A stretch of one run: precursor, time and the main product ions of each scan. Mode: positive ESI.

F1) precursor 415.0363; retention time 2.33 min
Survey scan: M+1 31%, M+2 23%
- 58.0240:1
- 61.0113:1
- 62.9907:1
- 73.0476:23
- 79.0216:1
- 81.0010:1
- 91.0580:100
- 109.0683:3
- 119.0858:4
- 145.8367:1
- 167.0553:2
- 176.9018:1
- 268.9785:2
- 285.0092:16
- 303.0214:2
- 326.9666:4
- 344.9763:55
- 355.0697:32
- 373.0800:3
- 399.0058:1
- 415.0364:15

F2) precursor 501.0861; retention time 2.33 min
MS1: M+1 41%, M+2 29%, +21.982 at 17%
- 66.9008:69
- 72.0513:71
- 75.9008:74
- 309.1870:100
- 461.2645:90

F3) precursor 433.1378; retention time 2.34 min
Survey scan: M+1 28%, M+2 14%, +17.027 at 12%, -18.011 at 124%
- 63.0672:5
- 67.0881:5
- 73.0476:22
- 91.0580:100
- 283.7050:6
- 342.9962:15
- 344.9750:29
- 359.0271:28
- 363.0249:10

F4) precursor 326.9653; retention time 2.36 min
- 61.0470:25
- 222.1482:31
- 225.0434:100
- 266.9140:34
- 278.1057:28
- 279.3370:30

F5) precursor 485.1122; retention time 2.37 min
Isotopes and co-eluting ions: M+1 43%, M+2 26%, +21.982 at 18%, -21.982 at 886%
- 67.0094:28
- 209.1158:35
- 467.2737:38
- 485.1111:100

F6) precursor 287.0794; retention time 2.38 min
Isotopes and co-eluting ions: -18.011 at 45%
- 188.8887:12
- 227.0218:100
- 227.0405:44
- 229.0020:54
- 247.0119:16

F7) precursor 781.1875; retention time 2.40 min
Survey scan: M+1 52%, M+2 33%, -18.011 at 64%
- 90.9774:91
- 248.2100:84
- 253.0601:92
- 337.3241:87
- 415.0735:84
- 482.7083:100

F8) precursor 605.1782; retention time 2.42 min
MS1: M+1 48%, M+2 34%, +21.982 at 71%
- 75.0447:63
- 77.9730:62
- 122.0352:89
- 303.0159:82
- 319.2363:77
- 425.1595:100
- 439.7876:87
- 470.3296:83

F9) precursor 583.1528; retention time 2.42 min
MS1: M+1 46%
- 84.9491:17
- 91.0582:100
- 91.0630:22
- 105.1038:18
- 422.7338:17
- 524.0175:17
- 577.2853:21
- 579.4463:18

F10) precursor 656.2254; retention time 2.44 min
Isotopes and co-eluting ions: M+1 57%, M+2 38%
- 91.0580:100
- 99.0225:29
- 161.7969:33
- 203.2398:35

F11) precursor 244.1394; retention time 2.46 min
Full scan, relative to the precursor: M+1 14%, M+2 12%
- 101.0088:10
- 119.0192:100
- 137.0295:70
- 142.0350:66
- 160.0456:31
- 161.0415:4
- 161.0659:84
- 179.0764:72
- 184.0824:4
- 187.9418:2
- 202.0916:2
- 203.1129:4
- 203.2589:2

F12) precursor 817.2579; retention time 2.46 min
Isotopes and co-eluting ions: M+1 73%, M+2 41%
- 59.0613:100
- 87.9542:10
- 153.0544:11
- 237.2322:10
- 430.7785:10
- 512.5173:11

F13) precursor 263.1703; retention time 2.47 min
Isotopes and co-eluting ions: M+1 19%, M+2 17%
- 81.0596:3
- 101.0089:6
- 119.0192:79
- 137.0296:54
- 139.0721:3
- 141.8796:3
- 161.0410:13
- 161.0659:100
- 178.9087:4
- 179.0522:7
- 179.0764:86
- 203.1146:5

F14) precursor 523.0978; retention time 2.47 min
- 73.0476:18
- 91.0580:100
- 93.1295:5
- 120.8342:5
- 167.0555:26
- 359.0284:40
- 361.7396:6
- 418.9907:6

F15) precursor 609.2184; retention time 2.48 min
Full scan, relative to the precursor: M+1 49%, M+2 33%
- 52.0730:2
- 59.0613:100
- 96.0348:3
- 101.1260:3
- 132.1243:3
- 321.1016:4

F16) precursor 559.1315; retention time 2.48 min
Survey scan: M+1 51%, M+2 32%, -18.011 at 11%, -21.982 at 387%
- 55.9004:67
- 96.0580:99
- 105.8640:87
- 120.0034:85
- 172.8765:96
- 281.7840:87
- 483.0487:100

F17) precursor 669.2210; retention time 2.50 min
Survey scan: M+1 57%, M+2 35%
- 59.0613:100
- 62.0486:3
- 92.9159:4
- 132.9057:4
- 181.9605:4
- 206.2552:4
- 281.1251:4
- 504.4482:4
- 539.3202:4

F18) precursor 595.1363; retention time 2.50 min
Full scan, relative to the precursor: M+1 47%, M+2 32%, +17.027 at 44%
- 59.0612:24
- 73.0475:21
- 91.0580:100
- 149.0454:8
- 167.0556:55
- 299.0608:7
- 373.0895:6
- 404.6575:7
- 418.9946:14

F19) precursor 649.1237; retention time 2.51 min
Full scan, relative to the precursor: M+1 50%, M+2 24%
- 63.0011:77
- 237.8079:97
- 289.3120:100
- 522.4057:91
- 588.6982:99

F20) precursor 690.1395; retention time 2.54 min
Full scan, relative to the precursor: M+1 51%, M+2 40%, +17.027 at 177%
- 91.0579:64
- 167.0553:48
- 305.0669:18
- 430.3180:19
- 460.9503:36
- 534.9691:100

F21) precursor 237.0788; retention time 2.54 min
- 52.2590:7
- 58.3775:8
- 65.2283:9
- 66.5434:8
- 81.2266:8
- 114.5083:10
- 120.2090:9
- 120.4967:9
- 237.0794:100

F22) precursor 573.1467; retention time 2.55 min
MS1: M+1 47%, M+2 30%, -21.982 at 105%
- 55.9249:70
- 58.9697:90
- 68.0175:73
- 70.0140:69
- 85.0515:79
- 107.0416:85
- 141.0255:83
- 244.9057:91
- 573.1459:100

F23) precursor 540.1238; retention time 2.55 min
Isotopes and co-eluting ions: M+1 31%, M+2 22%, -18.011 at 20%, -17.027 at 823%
- 83.1471:34
- 91.0579:100
- 105.4608:39
- 221.4833:36

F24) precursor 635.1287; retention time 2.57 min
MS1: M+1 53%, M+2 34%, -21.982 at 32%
- 75.9206:34
- 79.9348:30
- 91.0580:41
- 171.8682:33
- 272.1424:32
- 431.0628:35
- 635.1321:100

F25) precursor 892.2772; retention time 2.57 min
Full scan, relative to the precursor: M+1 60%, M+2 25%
- 73.0020:62
- 80.0088:71
- 95.8700:76
- 109.9009:90
- 131.0567:82
- 176.1193:87
- 387.3677:100
- 683.4250:87

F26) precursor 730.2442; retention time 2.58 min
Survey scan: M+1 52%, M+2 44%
- 52.7291:68
- 79.2052:74
- 81.5511:81
- 92.1554:89
- 99.7132:89
- 135.6279:77
- 155.6205:88
- 247.2022:100
- 477.7756:93
- 687.5076:89

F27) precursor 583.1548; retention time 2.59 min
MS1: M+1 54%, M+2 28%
- 73.0477:19
- 91.0580:100
- 95.0808:9
- 106.0553:11
- 290.0629:11
- 341.9846:10
- 372.3445:10
- 428.2292:11

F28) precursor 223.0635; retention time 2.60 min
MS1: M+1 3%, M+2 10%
- 52.0591:5
- 91.0580:10
- 99.1140:6
- 205.1323:13
- 207.0329:15
- 216.1019:9
- 223.0638:100

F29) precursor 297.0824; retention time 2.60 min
- 66.0625:5
- 73.0476:9
- 84.0728:4
- 91.0579:31
- 222.8515:6
- 225.0418:15
- 243.8837:6
- 256.2629:26
- 266.9995:18
- 281.0504:31
- 283.0303:100

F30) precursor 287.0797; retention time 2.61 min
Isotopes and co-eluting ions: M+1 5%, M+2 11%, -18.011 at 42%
- 60.5005:31
- 63.8267:44
- 64.5420:39
- 75.8727:35
- 161.9102:41
- 227.0215:100
- 250.4888:45

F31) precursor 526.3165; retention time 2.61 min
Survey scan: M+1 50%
- 51.0470:63
- 102.9286:86
- 135.0802:100
- 233.2116:88
- 280.1247:94

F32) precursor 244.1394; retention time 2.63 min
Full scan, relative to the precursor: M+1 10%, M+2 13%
- 101.0087:11
- 114.0899:3
- 119.0192:100
- 124.0242:3
- 124.8980:2
- 137.0296:63
- 142.0350:71
- 143.0564:2
- 160.0454:33
- 161.0659:92
- 179.0764:80
- 184.0819:5
- 223.0362:2

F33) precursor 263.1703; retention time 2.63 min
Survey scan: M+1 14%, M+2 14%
- 101.0085:5
- 104.8515:3
- 119.0192:96
- 137.0297:55
- 161.0295:5
- 161.0404:18
- 161.0659:100
- 179.0518:10
- 179.0763:89
- 221.1238:5

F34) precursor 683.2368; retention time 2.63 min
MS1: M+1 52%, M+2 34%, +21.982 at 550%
- 59.0613:100
- 96.8990:17
- 350.7550:15
- 353.3286:18
- 462.1416:20
- 539.5753:17

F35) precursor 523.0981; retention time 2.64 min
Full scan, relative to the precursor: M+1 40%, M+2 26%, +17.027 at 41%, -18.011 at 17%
- 63.9463:20
- 91.0580:100
- 137.8402:21
- 167.0552:27
- 344.8754:24
- 359.0285:44

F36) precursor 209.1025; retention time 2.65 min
- 74.9952:1
- 97.9942:2
- 107.0495:3
- 135.0805:62
- 149.0233:90
- 149.0450:12
- 167.0554:100
- 169.0352:5
- 202.9986:2
- 209.1016:7

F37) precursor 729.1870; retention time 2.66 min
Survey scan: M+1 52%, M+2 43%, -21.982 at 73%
- 60.0196:66
- 143.8420:81
- 194.2143:91
- 240.1805:81
- 262.0259:100
- 394.8578:93
- 704.4998:91

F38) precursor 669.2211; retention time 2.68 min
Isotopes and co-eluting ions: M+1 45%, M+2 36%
- 56.0513:19
- 59.0612:100
- 101.9208:23
- 136.8849:23
- 245.1848:25
- 428.9684:26
- 436.3484:23
- 477.3726:23

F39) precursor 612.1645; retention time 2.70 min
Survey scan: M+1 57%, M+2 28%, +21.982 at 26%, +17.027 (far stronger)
- 50.0178:78
- 64.9016:76
- 91.0577:100
- 146.0594:86
- 447.4505:95

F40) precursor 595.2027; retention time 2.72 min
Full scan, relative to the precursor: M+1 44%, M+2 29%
- 59.0612:100
- 73.0475:34
- 91.0582:58
- 113.1525:33
- 254.2672:32
- 288.2169:32
- 305.1826:33

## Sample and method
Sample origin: Homo sapiens
MS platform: Thermo Scientific Q Exactive Orbitrap
Material: cerebrospinal fluid
Method: lipidomics positive mode
Time: run-in end (before transplantation)
Treatment: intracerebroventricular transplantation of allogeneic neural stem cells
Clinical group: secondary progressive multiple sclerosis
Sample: time group: REND
Data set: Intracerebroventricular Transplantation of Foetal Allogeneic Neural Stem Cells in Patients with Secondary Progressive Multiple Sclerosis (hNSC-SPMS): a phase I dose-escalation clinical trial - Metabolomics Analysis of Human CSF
